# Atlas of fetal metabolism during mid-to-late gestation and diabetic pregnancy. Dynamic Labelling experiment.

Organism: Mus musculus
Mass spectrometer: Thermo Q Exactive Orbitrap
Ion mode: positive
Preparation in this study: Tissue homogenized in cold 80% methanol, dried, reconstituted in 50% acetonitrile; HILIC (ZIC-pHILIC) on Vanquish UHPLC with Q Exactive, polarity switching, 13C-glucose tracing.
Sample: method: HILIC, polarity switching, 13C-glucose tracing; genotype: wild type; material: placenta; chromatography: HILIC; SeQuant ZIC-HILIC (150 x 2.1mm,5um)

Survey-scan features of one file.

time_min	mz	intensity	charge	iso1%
7.01	161.092	2.7e4	-	-
7.05	266.123	7.9e4	-	-
7.05	111.055	6.0e4	-	-
7.11	114.055	8.5e4	-	-
7.16	87.079	1.1e5	-	-
7.16	93.065	9.0e4	-	-
7.16	98.982	5.3e4	-	-
7.21	361.164	1.2e5	-	-
7.21	86.096	9.3e4	-	-
7.21	71.073	7.9e4	-	-
7.21	91.055	2.9e4	-	-
7.26	127.020	1.2e5	-	-
7.26	127.033	8.0e4	-	-
7.26	110.007	6.8e4	-	-
7.26	83.061	6.1e4	-	-
7.31	102.128	6.4e4	-	-
7.37	92.017	9.1e4	-	-
7.37	398.032	8.9e4	-	-
7.37	170.057	7.2e4	-	-
7.37	775.071	7.2e4	-	-
7.37	273.018	5.5e4	-	-
7.37	112.023	3.5e4	-	-
7.42	272.079	1.1e5	-	-
7.42	358.163	8.7e4	-	-
7.42	941.084	6.0e4	-	-
7.42	666.129	5.9e4	-	-
7.42	112.039	5.0e4	-	-
7.42	103.059	9.3e3	-	-
7.47	331.110	1.1e5	-	-
7.47	169.986	9.7e4	-	-
7.47	130.056	8.1e4	-	-
7.47	147.084	7.6e4	-	-
7.47	367.149	3.9e4	-	-
7.47	147.066	3.9e4	-	-
7.47	130.033	3.0e4	-	-
7.47	96.089	9.7e3	-	-
7.53	88.076	1.0e5	-	-
7.53	941.285	5.9e4	-	-
7.53	225.123	3.7e4	-	-
7.53	128.082	3.6e4	-	-
7.53	940.683	3.6e4	2	89
7.53	278.124	3.3e4	-	-
7.53	112.108	3.0e4	-	-
7.53	369.022	1.4e4	-	-
7.53	469.070	1.4e4	-	-
7.59	686.097	1.2e5	-	-
7.59	212.082	8.0e4	-	-
7.59	940.984	7.4e4	-	-
7.59	116.034	6.1e4	-	-
7.59	260.073	5.1e4	-	-
7.59	127.087	4.3e4	-	-
7.59	330.094	3.8e4	-	-
7.59	212.079	2.6e4	-	-
7.59	97.028	2.5e4	-	-
7.59	122.096	1.7e4	-	-
7.59	112.117	1.7e4	-	-
7.59	311.123	1.3e4	-	-
7.59	123.080	1.3e4	-	-
7.59	118.089	1.1e4	-	-
7.64	87.056	9.3e4	-	-
7.64	261.144	8.4e4	-	-
7.64	637.133	6.9e4	1	28
7.64	428.035	5.6e4	-	-
7.64	246.181	3.7e4	-	-
7.64	724.081	2.3e4	-	-
7.64	345.126	1.9e4	-	-
7.64	73.901	1.9e4	-	-
7.64	338.155	1.8e4	-	-
7.64	117.066	1.7e4	-	-
7.64	384.135	1.3e4	-	-
7.64	143.039	1.1e4	-	-
7.64	118.082	1.1e4	-	-
7.64	119.085	9.9e3	-	-
7.69	238.092	1.1e5	-	-
7.69	951.182	1.1e5	1	41
7.69	378.115	1.1e5	1	12
7.69	295.113	1.0e5	1	16
7.69	268.102	9.4e4	-	-
7.69	220.081	8.5e4	-	-
7.69	524.057	6.6e4	-	-
7.69	323.144	5.2e4	-	-
7.69	317.095	3.1e4	-	-
7.69	180.086	3.1e4	-	-
7.69	178.122	2.9e4	-	-
7.69	360.104	2.8e4	-	-
7.69	232.081	2.8e4	-	-
7.69	112.117	2.6e4	-	-
7.69	293.090	2.4e4	-	-
7.69	957.201	2.3e4	-	-
7.69	288.119	2.3e4	-	-
7.69	420.106	2.2e4	-	-
7.69	118.050	2.2e4	-	-
7.69	161.136	2.1e4	-	-
7.69	113.109	1.7e4	-	-
7.69	158.081	1.7e4	-	-
7.69	252.144	1.6e4	-	-
7.69	326.237	1.6e4	-	-
7.69	131.081	1.3e4	-	-
7.69	244.165	1.3e4	-	-
7.69	199.169	1.3e4	-	-
7.69	157.097	1.2e4	-	-
7.69	80.021	1.2e4	-	-
7.69	222.112	1.0e4	-	-
7.69	173.136	1.0e4	-	-
7.69	100.040	9.3e3	-	-
7.69	110.097	9.1e3	-	-
7.74	252.053	1.1e5	-	-
7.74	364.063	1.0e5	1	17
7.74	212.105	8.8e4	-	-
7.74	266.123	8.0e4	-	-
7.74	597.123	7.7e4	1	24
7.74	276.084	6.8e4	-	-
7.74	673.189	5.8e4	-	-
7.74	581.161	5.7e4	-	-
7.74	159.113	5.7e4	-	-
7.74	613.174	3.9e4	-	-
7.74	884.189	3.7e4	-	-
7.74	202.071	3.4e4	-	-
7.74	316.076	3.3e4	-	-
7.74	128.071	3.3e4	-	-
7.74	190.107	2.9e4	-	-
7.74	197.044	2.5e4	-	-
7.74	121.028	2.4e4	-	-
7.74	603.143	2.3e4	-	-
7.74	315.158	2.3e4	-	-
7.74	499.161	2.1e4	-	-
7.74	296.090	2.1e4	-	-
7.74	167.034	1.9e4	-	-
7.74	215.055	1.8e4	-	-
7.74	248.112	1.8e4	-	-
7.74	234.043	1.6e4	-	-
7.74	890.208	1.4e4	-	-
7.74	296.060	1.3e4	-	-
7.74	204.033	1.2e4	-	-
7.74	258.073	1.2e4	-	-
7.74	226.107	1.1e4	-	-
7.74	171.109	1.0e4	-	-
7.74	247.047	9.8e3	-	-
7.74	156.065	9.8e3	-	-
7.74	219.174	7.9e3	-	-
7.80	100.076	1.1e5	-	-
7.80	88.040	8.6e4	-	-
7.80	635.157	5.9e4	1	20
7.80	559.176	3.8e4	-	-
7.80	204.134	3.7e4	-	-
7.80	361.182	3.6e4	-	-
7.80	249.144	3.2e4	-	-
7.80	118.066	2.7e4	-	-
7.80	344.065	2.5e4	-	-
7.80	190.014	2.1e4	-	-
7.80	906.170	1.6e4	-	-
7.80	231.134	1.3e4	-	-
7.80	110.060	1.1e4	-	-
7.80	122.081	9.8e3	-	-
7.80	452.063	7.7e3	-	-
7.85	76.040	1.2e5	-	-
7.85	190.071	1.1e5	-	-
7.85	412.112	1.0e5	-	-
7.85	363.135	8.1e4	-	-
7.85	227.113	5.4e4	-	-
7.85	135.022	4.7e4	-	-
7.85	172.060	3.6e4	-	-
7.85	190.025	3.1e4	-	-
7.85	245.113	2.8e4	-	-
7.85	276.118	2.6e4	-	-
7.85	326.030	2.4e4	-	-
7.85	112.109	2.4e4	-	-
7.85	546.201	2.1e4	-	-
7.85	86.072	2.0e4	-	-
7.85	212.053	2.0e4	-	-
7.85	198.089	1.9e4	-	-
7.85	213.123	1.9e4	-	-
7.85	370.071	1.8e4	-	-
7.85	179.048	1.7e4	-	-
7.85	521.143	1.7e4	-	-
7.85	145.061	1.6e4	-	-
7.85	186.221	1.3e4	-	-
7.85	292.045	1.3e4	-	-
7.90	473.160	1.1e5	-	-
7.90	503.129	7.6e4	-	-
7.90	332.038	6.4e4	-	-
7.90	427.150	6.3e4	-	-
7.90	525.111	5.5e4	-	-
7.90	150.076	3.9e4	-	-
7.90	175.071	2.9e4	-	-
7.90	116.107	2.6e4	-	-
7.90	212.115	1.2e4	-	-
7.90	80.050	1.2e4	-	-
7.95	119.058	1.1e5	-	-
7.95	198.052	1.0e5	-	-
7.95	131.034	1.0e5	-	-
7.95	212.105	9.3e4	-	-
7.95	568.183	9.0e4	1	21
7.95	175.108	6.9e4	-	-
7.95	149.057	6.3e4	-	-
7.95	471.103	6.1e4	-	-
7.95	460.193	6.0e4	-	-
7.95	100.051	4.0e4	-	-
7.95	195.002	3.7e4	-	-
7.95	85.029	3.7e4	-	-
